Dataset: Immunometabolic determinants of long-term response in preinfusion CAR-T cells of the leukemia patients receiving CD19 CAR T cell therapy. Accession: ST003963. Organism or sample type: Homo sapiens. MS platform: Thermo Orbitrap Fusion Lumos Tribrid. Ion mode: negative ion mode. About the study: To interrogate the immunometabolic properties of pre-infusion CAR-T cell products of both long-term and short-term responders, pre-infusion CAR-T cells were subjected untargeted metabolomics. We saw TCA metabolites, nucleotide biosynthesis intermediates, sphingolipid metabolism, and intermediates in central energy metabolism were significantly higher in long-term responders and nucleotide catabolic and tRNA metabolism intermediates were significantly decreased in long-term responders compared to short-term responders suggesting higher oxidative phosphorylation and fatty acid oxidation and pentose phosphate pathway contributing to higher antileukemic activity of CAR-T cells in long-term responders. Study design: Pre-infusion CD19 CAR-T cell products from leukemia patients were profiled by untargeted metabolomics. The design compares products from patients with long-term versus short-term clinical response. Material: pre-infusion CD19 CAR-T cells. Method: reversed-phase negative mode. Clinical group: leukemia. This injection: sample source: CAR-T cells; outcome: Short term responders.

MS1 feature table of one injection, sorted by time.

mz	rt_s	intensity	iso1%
157.8634	743	2.0e5	-
164.8365	743	1.5e5	-
163.8473	743	1.2e5	-
161.8503	743	1.2e5	-
201.8072	743	1.1e5	-
183.8350	743	7.4e4	-
439.6851	743	5.3e4	-
189.8700	743	5.2e4	-
203.8433	743	5.0e4	-
165.8443	743	4.7e4	-
193.8163	743	2.2e5	-
201.8039	743	1.5e5	-
119.9473	743	9.0e4	-
441.6821	743	5.2e4	-
202.0900	744	2.4e5	-
177.8453	744	6.2e4	-
202.4730	744	5.9e4	-
187.8614	745	2.3e5	-
225.9269	745	1.6e5	-
159.8605	745	1.2e5	-
159.8790	745	4.9e4	-
209.9490	745	1.2e5	-
202.0548	745	6.0e4	-
208.9360	745	5.4e4	-
214.8801	746	3.3e5	-
222.8302	746	2.8e5	-
224.8272	746	2.6e5	-
245.8950	746	2.4e5	-
252.9165	746	1.6e5	-
189.8584	746	1.5e5	-
232.8590	746	1.0e5	-
249.8491	746	9.7e4	-
216.8772	746	8.4e4	-
122.8944	746	7.5e4	-
226.8242	746	7.4e4	-
251.8462	746	7.2e4	-
234.8560	746	7.0e4	-
186.8980	746	6.6e4	-
259.8778	746	5.5e4	-
269.9067	746	4.7e4	-
241.8991	746	2.9e5	-
129.9760	746	7.2e4	-
207.9182	746	7.1e4	-
242.8877	746	6.5e4	-
224.9090	746	4.8e4	-
201.6823	746	4.5e4	-
273.8274	747	1.8e5	-
275.8243	747	1.7e5	-
277.8214	747	4.8e4	-
180.0339	748	1.5e5	7
283.8560	748	4.6e4	-
109.0409	749	8.2e4	-
128.0355	749	1.1e5	-
197.9640	750	5.2e4	-
109.0408	752	1.0e5	-
106.0412	752	9.3e4	-
134.0363	752	5.0e4	-
136.0517	752	4.4e4	-
125.0358	752	8.5e4	7
122.0361	753	5.8e4	-
116.0255	753	4.5e4	-
128.0354	753	1.1e5	-
137.0357	753	7.7e4	-
117.0194	754	8.4e4	-
141.0307	754	8.4e4	-
127.0151	754	7.6e4	-
114.0197	754	4.5e4	-
111.0201	755	1.2e5	-
122.0249	755	7.0e4	-
116.0354	755	6.4e4	-
173.9263	756	5.4e4	-
144.9235	756	4.5e4	-
135.0507	756	6.5e4	-
202.4746	757	4.6e4	-
126.9052	758	2.5e5	-
208.9839	758	5.9e4	-
231.9317	760	1.4e5	-
202.0612	760	1.4e5	-
239.9030	760	1.1e5	-
180.9735	760	1.1e5	-
178.9780	760	1.0e5	-
146.9660	761	2.6e5	-
206.9720	761	1.0e5	-
128.0354	761	1.0e5	-
157.8632	761	1.0e5	-
420.8412	761	8.1e4	-
129.9759	761	7.3e4	-
257.8192	761	4.5e4	-
219.8454	762	7.9e4	-
202.0549	762	5.6e4	-
217.8655	763	2.2e5	-
135.0507	763	7.9e4	-
229.8743	763	6.1e4	-
125.8733	763	1.5e5	-
221.8423	763	5.5e4	-
111.0201	764	1.1e5	5
233.9308	764	9.1e4	-
209.9266	764	5.9e4	-
202.0575	765	9.2e4	-
252.9162	765	5.3e4	-
242.9434	766	4.9e4	-
125.8733	766	1.5e5	-
117.0194	767	8.3e4	-
201.6843	767	5.4e4	-
146.9614	767	4.8e4	-
131.0351	767	7.0e4	-
129.9759	767	7.0e4	-
126.9051	770	1.5e5	-
158.9787	770	9.6e4	-
111.0201	771	1.1e5	-
117.0194	771	7.8e4	-
126.9051	772	1.5e5	-
127.8703	772	9.8e4	-
159.8603	773	7.4e4	-
202.0580	775	8.3e4	-
111.0200	776	1.1e5	-
117.0194	777	8.3e4	-
121.0446	777	9.6e4	-
197.9033	778	7.3e4	-
179.9364	778	4.4e4	-
135.0506	784	8.2e4	-
202.0612	786	1.2e5	-
131.0351	786	7.6e4	-
126.9051	786	1.4e5	-
352.8537	787	1.2e5	9
111.0201	787	1.0e5	-
131.0351	787	7.5e4	-
126.9051	788	1.3e5	-
257.9136	789	5.0e4	-
202.0580	790	1.1e5	-
285.9086	790	5.0e4	-
202.4742	793	4.6e4	-
125.8733	794	1.4e5	-
135.9021	795	7.0e4	-
225.8973	796	2.3e5	-
202.0900	797	1.5e5	-
128.0354	797	9.3e4	-
371.9009	797	4.5e4	15
236.9290	798	6.3e4	-
125.8733	801	1.4e5	-
111.0201	801	1.0e5	-
117.0194	801	9.4e4	-
122.0248	801	8.9e4	9
202.0995	802	6.1e4	-
128.0354	805	9.9e4	-
121.0445	806	1.0e5	-
131.0351	806	8.1e4	-
227.8943	807	7.9e4	-
151.0709	808	3.2e5	-
135.0506	808	7.4e4	-
128.0354	809	9.5e4	-
126.9051	810	1.3e5	-
201.6859	812	4.5e4	-
202.0580	813	8.2e4	-
202.0524	813	4.5e4	-
126.9051	814	1.3e5	-
123.9465	814	9.2e4	-
127.0150	815	9.3e4	-
121.0445	818	1.0e5	-
111.0201	818	1.0e5	-
135.0506	819	7.8e4	-
126.9051	820	1.1e5	-
128.0354	820	9.8e4	-
202.0580	821	8.5e4	-
117.0194	822	9.5e4	-
125.8733	823	1.4e5	-
122.0248	823	9.0e4	-
121.0445	823	1.0e5	-
111.0201	828	1.0e5	-
135.0506	828	7.9e4	-
307.8560	829	1.1e5	-
121.0445	829	1.0e5	-
117.0194	830	9.7e4	-
131.0351	830	8.1e4	-
126.9051	831	1.1e5	-
128.0354	831	1.0e5	-
135.0506	831	7.9e4	-
127.0150	832	9.9e4	-
121.0445	833	1.1e5	-
117.0193	834	9.9e4	-
201.6831	834	4.7e4	-
202.0579	835	9.8e4	-
126.9051	836	1.1e5	-
126.9051	838	1.1e5	-
122.0248	838	9.3e4	-
116.0354	839	5.7e4	-
121.0445	840	1.0e5	-
135.0506	840	7.9e4	-
202.0561	841	7.0e4	-
127.0150	843	9.6e4	-
121.0445	844	9.7e4	-
117.0194	844	9.5e4	-
122.0248	844	9.1e4	-
111.0201	845	1.0e5	-
201.6856	846	4.4e4	-
202.0611	847	1.1e5	-
126.8811	847	4.5e4	-
121.0445	847	1.1e5	-
117.0194	847	8.8e4	-
126.9051	849	1.1e5	-
121.0296	849	5.3e4	-
127.0150	851	1.0e5	-
131.0351	852	8.0e4	-
111.0201	853	1.0e5	-
117.0194	853	9.5e4	-
112.9993	853	2.1e5	4
126.9051	853	1.1e5	-
122.0248	853	9.5e4	-
128.0354	854	9.8e4	-
117.0194	856	1.0e5	-
161.0457	856	8.7e4	-
121.0445	857	1.1e5	-
127.0150	857	1.0e5	-
202.0549	860	5.5e4	-
122.0248	861	9.7e4	-
117.0194	863	1.0e5	-
180.8998	864	6.6e4	-
126.9051	866	1.1e5	-
117.0193	866	1.1e5	-
127.0150	866	1.0e5	-
111.0201	866	9.7e4	-
131.0351	868	8.1e4	-
126.9051	870	9.7e4	-
121.0445	872	1.0e5	-
117.0194	873	1.0e5	-
102.9488	874	6.6e4	-
131.0351	875	8.0e4	-
126.9051	875	1.1e5	-
117.0194	875	1.0e5	-
122.0248	875	9.0e4	-
202.0563	875	8.3e4	-
170.8710	876	5.5e4	-
129.0194	876	7.4e4	-
145.0508	876	7.4e4	-
121.0445	877	1.1e5	6
202.0899	880	1.2e5	-
122.0248	880	9.2e4	-
326.9033	880	4.8e4	-
135.0506	881	7.0e4	-
126.9051	883	1.1e5	-
117.0194	883	1.1e5	-
189.8582	883	6.0e4	-
202.0570	885	6.8e4	-
122.0248	886	9.0e4	-
129.9759	887	6.3e4	-
160.8422	888	2.1e5	-
198.9374	888	2.3e5	-
121.0445	888	1.0e5	-
128.0354	888	9.9e4	-
122.0248	888	9.1e4	-
135.0506	889	7.7e4	-
162.8393	890	2.0e5	-
127.0150	890	9.7e4	-
131.0351	890	8.1e4	-
129.9759	890	5.9e4	-
146.9387	892	3.3e5	-
164.8363	892	6.2e4	-
258.9157	892	5.5e4	-
187.8613	893	9.2e4	-
